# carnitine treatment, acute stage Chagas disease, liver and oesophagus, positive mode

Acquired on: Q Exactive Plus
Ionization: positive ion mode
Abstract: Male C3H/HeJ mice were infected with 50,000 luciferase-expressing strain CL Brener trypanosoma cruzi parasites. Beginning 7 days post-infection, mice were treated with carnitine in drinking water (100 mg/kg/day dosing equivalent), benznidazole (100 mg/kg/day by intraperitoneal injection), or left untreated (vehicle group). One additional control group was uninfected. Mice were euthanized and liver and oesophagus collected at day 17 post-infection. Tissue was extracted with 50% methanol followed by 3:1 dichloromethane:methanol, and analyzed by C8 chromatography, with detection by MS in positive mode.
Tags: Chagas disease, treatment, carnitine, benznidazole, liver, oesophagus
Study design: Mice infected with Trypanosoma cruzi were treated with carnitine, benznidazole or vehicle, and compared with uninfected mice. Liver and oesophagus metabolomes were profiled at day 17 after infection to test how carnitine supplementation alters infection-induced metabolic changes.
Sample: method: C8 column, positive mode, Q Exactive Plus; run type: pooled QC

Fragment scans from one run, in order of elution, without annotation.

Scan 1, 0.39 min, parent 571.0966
m/z	Abundance
301.072	100
293.013	18
302.075	13
569.314	3
303.069	3

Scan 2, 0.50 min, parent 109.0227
m/z	Abundance
87.004	100
77.999	16
96.010	12
86.007	6
72.937	3
88.004	3

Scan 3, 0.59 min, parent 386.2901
m/z	Abundance
171.014	100
363.273	22
155.019	21
153.003	19
267.143	15
172.013	9
251.149	9
194.029	8
229.108	6
364.275	6
249.133	4
198.103	4
81.070	4
137.008	3
345.263	3
95.086	3
178.035	3
268.146	3

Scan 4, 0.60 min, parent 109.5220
m/z	Abundance
87.004	100
77.999	12
96.010	12
88.005	6
86.007	5
97.010	4
72.938	3

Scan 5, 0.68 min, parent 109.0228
m/z	Abundance
87.004	100
77.999	14
96.010	12
86.007	5
72.938	3
88.004	2
90.948	2

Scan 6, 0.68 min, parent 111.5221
m/z	Abundance
87.004	100
96.010	13
77.999	12
88.005	6
97.010	5
89.002	4
72.938	3
90.948	2

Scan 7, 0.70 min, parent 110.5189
m/z	Abundance
87.004	100
77.999	13
96.010	10
88.004	8
86.007	4
97.010	4
72.937	3

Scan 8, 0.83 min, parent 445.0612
m/z	Abundance
268.096	100
130.159	65
404.033	44
286.106	25
269.099	20
212.107	12
405.038	10
406.030	10
131.163	7
214.998	6
184.112	6
443.332	5
74.097	5
376.003	4
287.111	4
57.071	4
314.137	4
320.077	4

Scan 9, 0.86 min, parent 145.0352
m/z	Abundance
121.966	100
62.930	39
123.964	30
122.019	22
103.956	16
64.928	11
105.954	5
84.045	4
98.060	3
122.969	3
145.035	3
124.015	3
70.066	2
60.987	2

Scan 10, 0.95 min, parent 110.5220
m/z	Abundance
87.004	100
77.999	14
96.010	13
88.004	9
86.007	5
72.938	3
97.010	3
98.008	2
89.002	2

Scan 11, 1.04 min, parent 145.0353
m/z	Abundance
121.966	100
122.019	38
62.930	35
123.964	28
103.956	14
64.928	10
120.024	5
84.045	4
60.987	4
97.008	4
78.998	4
105.954	4
122.970	3
145.035	3
139.018	2
98.060	2
121.008	2
104.009	2

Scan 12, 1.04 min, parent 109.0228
m/z	Abundance
87.004	100
96.010	13
77.999	12
86.007	5
72.937	3
88.005	3
97.010	3

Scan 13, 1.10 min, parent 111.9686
m/z	Abundance
87.004	100
88.004	20
72.938	16
97.010	10
77.999	10
89.002	9
96.009	9
90.948	5
98.007	4

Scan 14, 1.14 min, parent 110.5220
m/z	Abundance
87.004	100
88.005	15
96.010	14
77.999	11
97.010	8
89.002	7
86.007	6
98.007	3
72.938	2

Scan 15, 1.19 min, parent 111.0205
m/z	Abundance
87.004	100
88.005	21
97.010	13
77.999	12
96.010	11
89.002	9
98.007	6
72.937	3
70.942	2

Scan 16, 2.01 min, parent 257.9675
m/z	Abundance
234.951	100
257.967	12
256.263	11
235.950	9
57.070	9
252.962	5
95.086	5
81.070	5
236.948	4
69.070	4
84.960	4
244.146	4
55.054	3
67.054	3
109.101	3
71.085	3
56.965	3
88.075	3

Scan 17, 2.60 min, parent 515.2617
m/z	Abundance
515.260	100
111.081	5
513.305	4
504.128	3
69.070	3
115.076	3
152.057	3
81.034	2
369.121	2
55.959	2

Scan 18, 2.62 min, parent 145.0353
m/z	Abundance
121.966	100
62.930	34
123.964	32
103.956	14
122.019	12
64.928	11
84.045	9
98.060	5
105.954	4
70.066	4
122.970	3
124.015	3
118.065	2

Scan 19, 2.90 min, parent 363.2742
m/z	Abundance
171.014	100
155.019	26
363.276	24
153.003	24
267.144	16
172.014	13
194.030	9
173.011	6
361.366	6
91.054	6
251.149	6
178.035	5
58.066	4
345.262	4
57.071	3
81.070	3
156.998	3
268.145	3

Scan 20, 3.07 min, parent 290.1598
m/z	Abundance
171.014	100
155.019	28
267.143	24
153.003	21
169.034	18
194.030	14
172.014	11
169.052	10
267.059	7
178.035	6
173.009	6
290.158	6
151.024	5
268.146	5
57.071	4
137.008	4
170.035	3
81.070	3

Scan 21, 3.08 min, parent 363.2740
m/z	Abundance
171.014	100
363.275	28
155.019	27
153.003	24
267.143	18
194.029	10
172.014	7
251.149	6
249.133	6
137.008	6
89.060	6
151.096	5
173.009	4
91.055	3
156.019	3
69.070	2
172.994	2
345.260	2

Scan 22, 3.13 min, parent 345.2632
m/z	Abundance
171.014	100
153.003	29
155.019	24
267.144	16
194.030	13
172.013	9
251.149	9
137.008	6
249.133	5
178.034	4
156.998	3
268.146	3
172.993	3
274.165	3
154.002	3
173.011	3
290.160	3
121.014	3

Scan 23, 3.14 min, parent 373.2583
m/z	Abundance
373.258	100
171.014	80
185.029	66
153.003	26
155.019	25
167.019	15
169.034	14
194.030	8
186.029	8
172.013	8
137.008	5
69.071	3
173.009	3
151.024	3
178.035	2
156.019	2
187.027	2
261.133	2

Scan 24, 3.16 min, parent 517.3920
m/z	Abundance
229.001	100
517.391	68
214.985	50
213.006	30
197.011	18
232.996	17
247.011	14
230.001	14
198.990	14
252.017	11
309.136	10
230.980	9
295.121	7
215.985	7
311.113	6
248.990	6
238.000	5
214.007	5

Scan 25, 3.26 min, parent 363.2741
m/z	Abundance
171.014	100
363.275	29
155.019	25
153.003	24
267.144	18
194.029	10
172.013	9
251.149	8
137.008	4
345.262	3
139.042	3
57.071	3
249.134	3
297.184	2
173.010	2
178.035	2
227.061	2

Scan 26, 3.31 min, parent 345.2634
m/z	Abundance
171.014	100
153.003	30
155.019	24
267.143	13
172.013	11
194.030	11
251.149	6
137.008	6
156.998	5
178.035	5
173.011	4
249.133	4
172.993	3
154.003	3
274.165	3
268.145	2
156.019	2

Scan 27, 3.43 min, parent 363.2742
m/z	Abundance
171.014	100
363.274	32
153.003	30
155.019	24
194.030	12
267.144	12
251.149	9
137.008	6
249.134	5
345.263	3
172.014	3
173.012	2
82.922	2
81.116	2
147.959	2

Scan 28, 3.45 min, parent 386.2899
m/z	Abundance
171.014	100
363.273	29
153.003	29
155.019	24
267.143	18
251.149	11
194.030	10
172.013	10
364.276	9
137.008	6
249.133	5
345.262	4
178.035	4
268.145	4
173.011	4
274.164	3
154.003	3
156.998	3

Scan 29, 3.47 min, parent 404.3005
m/z	Abundance
171.014	100
153.003	28
363.273	26
155.019	21
404.300	18
194.030	11
172.014	10
267.143	9
364.275	7
178.034	6
382.248	6
402.346	5
345.264	5
137.008	4
386.289	4
251.148	4
81.070	4
382.750	4

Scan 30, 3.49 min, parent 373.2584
m/z	Abundance
373.258	100
171.014	72
185.029	69
153.003	26
155.019	25
167.019	17
169.034	13
186.029	8
194.030	7
172.014	7
137.008	6
178.035	4
91.058	4
73.047	3
151.024	3
249.133	3
156.018	3
69.070	2

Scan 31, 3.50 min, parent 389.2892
m/z	Abundance
173.010	100
171.014	49
172.014	38
365.273	29
155.000	27
157.015	25
149.023	19
269.142	16
155.018	13
153.003	13
154.002	11
196.027	10
156.018	10
253.146	8
174.011	7
366.275	7
268.145	5
364.274	5

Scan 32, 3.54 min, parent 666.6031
m/z	Abundance
171.014	100
155.019	27
153.003	27
194.030	16
391.305	12
643.586	11
172.013	10
178.035	6
172.993	6
156.998	6
644.588	5
137.008	5
75.026	3
93.037	3
392.306	3
407.301	3
95.086	3
414.321	3

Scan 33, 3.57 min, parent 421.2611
m/z	Abundance
229.001	100
213.006	28
309.136	23
247.011	18
230.001	16
197.011	15
252.017	14
214.985	13
155.010	11
325.131	9
98.984	6
57.071	6
230.999	5
310.137	5
236.022	5
230.978	5
95.086	5
214.006	5

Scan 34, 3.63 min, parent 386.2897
m/z	Abundance
171.014	100
363.273	23
153.003	23
155.019	21
194.030	15
267.143	13
172.013	10
251.149	8
364.275	6
178.035	5
249.133	5
173.010	4
137.008	4
184.073	4
274.164	4
172.993	3
345.263	3
268.145	3

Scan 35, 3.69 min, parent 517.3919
m/z	Abundance
229.001	100
517.391	71
214.985	52
213.006	32
197.011	21
247.011	16
230.001	15
198.991	15
232.996	14
252.017	13
309.136	11
230.980	10
238.001	9
215.985	7
236.022	6
248.990	6
214.006	5
295.120	5

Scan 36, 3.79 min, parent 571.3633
m/z	Abundance
571.362	100
81.070	1
95.086	1
57.071	1
569.347	1
554.517	1
67.055	1
60.045	1
69.070	1
79.055	1
55.055	1
383.238	1
109.101	1

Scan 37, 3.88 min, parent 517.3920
m/z	Abundance
229.001	100
214.985	54
517.391	46
213.006	30
197.011	19
230.001	14
198.991	14
232.996	14
247.011	14
252.016	10
230.980	10
215.985	8
309.136	7
238.001	6
214.007	5
236.022	5
248.990	5
210.990	4

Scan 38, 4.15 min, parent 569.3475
m/z	Abundance
569.346	100
93.070	6
57.071	5
567.436	4
71.086	4
81.070	4
69.071	3
83.086	3
95.086	3
161.133	3
310.733	3
89.060	3
128.136	3
176.168	3
547.316	3
442.716	3

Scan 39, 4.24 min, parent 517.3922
m/z	Abundance
229.001	100
517.391	65
214.985	55
213.006	29
197.011	18
247.011	15
198.991	15
232.996	14
230.001	14
252.017	13
309.136	10
230.980	9
238.001	8
215.985	7
236.022	5
248.990	5
295.120	5
214.007	5

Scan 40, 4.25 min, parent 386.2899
m/z	Abundance
171.014	100
155.019	27
363.274	24
153.003	23
194.029	15
267.145	13
172.013	11
81.070	7
251.148	7
364.275	7
178.035	6
184.073	3
257.134	3
249.134	3
97.065	3
386.290	3
109.065	2
345.265	2

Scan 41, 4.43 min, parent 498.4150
m/z	Abundance
171.014	100
155.019	24
475.398	24
153.003	22
194.030	15
172.013	9
239.112	9
476.400	8
391.305	7
178.035	5
137.008	5
156.998	4
173.011	3
172.993	3
221.102	3
262.127	3
223.117	2
457.390	2

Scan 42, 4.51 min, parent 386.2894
m/z	Abundance
171.014	100
363.274	26
155.019	26
153.003	22
267.144	15
194.030	15
172.014	10
251.149	9
178.034	7
364.278	6
386.293	4
109.065	4
249.132	3
274.164	3
81.070	3
172.992	3
57.070	3
129.052	3

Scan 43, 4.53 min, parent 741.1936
m/z	Abundance
91.058	100
299.061	99
73.047	60
167.055	52
114.073	32
149.045	26
359.027	24
225.042	18
239.094	18
344.974	18
283.029	17
300.061	16
415.036	15
281.049	14
355.068	12
266.998	10
429.087	9
360.028	8

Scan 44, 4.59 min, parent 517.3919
m/z	Abundance
229.001	100
517.391	63
214.985	54
213.006	30
197.011	18
247.011	16
230.001	15
198.991	15
232.996	14
252.017	11
230.980	11
309.136	9
238.001	8
215.985	8
248.990	6
295.120	5
236.021	5
214.006	5

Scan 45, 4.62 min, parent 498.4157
m/z	Abundance
171.014	100
153.003	24
475.399	21
155.019	19
194.030	13
239.112	12
476.400	7
178.035	7
391.304	7
172.014	4
57.071	4
262.129	3
137.008	3
81.070	2
172.993	2
467.344	2
496.504	2
156.998	2

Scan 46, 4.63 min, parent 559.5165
m/z	Abundance
559.517	100
229.001	52
517.392	35
214.985	28
213.006	16
518.393	16
232.996	11
230.001	11
199.007	10
197.011	9
198.990	8
247.012	8
519.394	7
252.017	6
230.980	6
230.999	4
215.986	3
214.006	2

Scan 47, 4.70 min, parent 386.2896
m/z	Abundance
171.014	100
363.273	24
155.019	24
153.003	23
194.030	16
267.144	16
172.013	9
251.149	9
386.292	5
133.086	5
95.086	5
129.052	4
93.070	4
67.055	3
69.070	3
364.273	3
232.017	3
249.134	3

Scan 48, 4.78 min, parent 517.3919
m/z	Abundance
229.001	100
214.985	56
517.391	53
213.006	31
197.011	19
230.001	15
198.991	15
247.011	13
232.996	13
252.017	13
230.980	11
309.135	8
238.001	8
215.985	7
214.006	5
248.990	5
236.022	5
295.120	4

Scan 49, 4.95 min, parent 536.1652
m/z	Abundance
299.061	100
91.058	43
167.055	43
73.047	25
300.061	22
149.045	21
415.035	16
283.029	15
344.976	15
281.050	13
114.073	12
266.998	10
503.105	10
225.042	10
239.095	8
359.027	7
301.059	6
416.036	6

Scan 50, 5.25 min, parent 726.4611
m/z	Abundance
685.433	100
686.436	43
60.081	14
687.437	5
62.061	5
726.457	4
57.070	3
81.070	3
95.086	3

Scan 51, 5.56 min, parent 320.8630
m/z	Abundance
184.889	100
319.165	58
252.876	28
185.889	12
297.052	6
91.055	5
299.049	4
90.977	4
213.113	3
64.978	3
319.136	3
319.225	3
237.113	2
278.140	2
253.874	2

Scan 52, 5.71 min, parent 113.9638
m/z	Abundance
89.002	100
98.007	61
99.006	20
90.001	16
91.001	13
72.938	11
112.018	10
70.066	8
70.029	4
96.008	4
69.070	4
92.000	3
59.931	3
92.999	3
101.011	3
79.055	2
100.006	2

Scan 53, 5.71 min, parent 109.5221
m/z	Abundance
87.004	100
88.004	40
97.010	21
77.999	12
96.009	8
86.007	6
72.938	4
78.999	3

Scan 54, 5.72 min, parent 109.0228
m/z	Abundance
87.004	100
88.005	19
77.999	13
96.010	12
97.010	8
86.007	4
72.938	4
98.014	4

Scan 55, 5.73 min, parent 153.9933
m/z	Abundance
113.964	100
72.938	82
88.005	31
89.002	28
131.974	19
97.010	17
111.020	14
115.964	12
112.018	12
98.007	12
90.948	11
71.941	10
112.967	8
100.014	7
117.960	6
133.974	6
111.968	5
70.942	5

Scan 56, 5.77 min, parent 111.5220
m/z	Abundance
87.004	100
88.005	65
97.010	35
89.002	23
98.007	16
77.999	13
96.009	10
110.020	5
99.014	2

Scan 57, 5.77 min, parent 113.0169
m/z	Abundance
88.005	100
91.001	95
89.002	83
97.010	54
98.007	46
92.000	24
81.996	16
90.001	14
72.938	7
70.981	6
79.997	4
111.020	4
99.006	4
82.995	3

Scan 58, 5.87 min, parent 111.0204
m/z	Abundance
87.004	100
88.004	34
97.010	19
89.002	15
77.999	11
96.010	11
98.008	7
72.938	3

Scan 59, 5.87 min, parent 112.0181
m/z	Abundance
88.005	100
87.004	90
97.010	64
89.002	38
98.007	30
96.009	18
72.938	12
77.999	10
79.000	4
91.002	4
90.001	3
112.018	3
99.013	3
70.029	2
99.006	2
69.994	2
77.013	2

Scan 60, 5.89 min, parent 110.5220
m/z	Abundance
87.004	100
88.005	29
97.010	19
96.010	13
77.999	12
89.002	9
98.008	8
86.007	6
72.938	3
